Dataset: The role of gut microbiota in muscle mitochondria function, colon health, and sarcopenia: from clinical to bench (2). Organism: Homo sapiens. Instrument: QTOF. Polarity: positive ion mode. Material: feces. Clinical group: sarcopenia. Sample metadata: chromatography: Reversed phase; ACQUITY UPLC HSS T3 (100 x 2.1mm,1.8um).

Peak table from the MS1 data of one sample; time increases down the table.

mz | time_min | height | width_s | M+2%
158.118 | 4.02 | 1.4e3 | 3 | -
423.737 | 4.02 | 1.3e3 | 2 | -
281.146 | 4.02 | 6.1e2 | 4 | -
458.275 | 4.02 | 6.1e2 | 3 | -
845.411 | 4.02 | 5.5e2 | 2 | -
281.175 | 4.02 | 5.2e2 | 30 | -
426.215 | 4.02 | 5.1e2 | 2 | -
279.121 | 4.02 | 3.9e2 | 17 | -
437.192 | 4.03 | 1.6e3 | 3 | -
293.136 | 4.03 | 5.6e2 | 54 | -
334.166 | 4.03 | 4.7e2 | 2 | -
321.174 | 4.03 | 4.4e2 | 14 | -
545.285 | 4.03 | 3.2e2 | 4 | -
297.168 | 4.04 | 6.3e2 | 28 | -
273.167 | 4.04 | 5.3e2 | 8 | -
421.154 | 4.04 | 3.6e2 | 2 | -
379.173 | 4.04 | 3.5e2 | 9 | -
205.122 | 4.04 | 3.4e2 | 11 | -
409.220 | 4.04 | 2.9e2 | 6 | -
349.249 | 4.05 | 1.3e3 | 3 | -
362.171 | 4.05 | 7.1e2 | 4 | -
411.235 | 4.05 | 5.2e2 | 6 | -
323.184 | 4.05 | 4.5e2 | 29 | -
597.325 | 4.05 | 4.4e2 | 8 | -
343.170 | 4.05 | 3.7e2 | 3 | -
309.169 | 4.05 | 3.4e2 | 5 | -
292.191 | 4.05 | 3.2e2 | 3 | -
789.443 | 4.06 | 1.3e3 | 2 | -
401.261 | 4.06 | 8.6e2 | 3 | -
403.740 | 4.06 | 7.0e2 | 2 | -
248.164 | 4.06 | 4.3e2 | 2 | -
291.114 | 4.06 | 3.5e2 | 2 | -
222.075 | 4.07 | 8.6e2 | 4 | -
567.299 | 4.07 | 5.5e2 | 4 | -
350.234 | 4.07 | 4.9e2 | 6 | -
310.201 | 4.07 | 4.5e2 | 3 | -
123.081 | 4.07 | 3.9e2 | 2 | -
333.124 | 4.07 | 3.5e2 | 3 | -
91.055 | 4.07 | 3.3e2 | 3 | -
244.028 | 4.08 | 7.6e2 | 3 | -
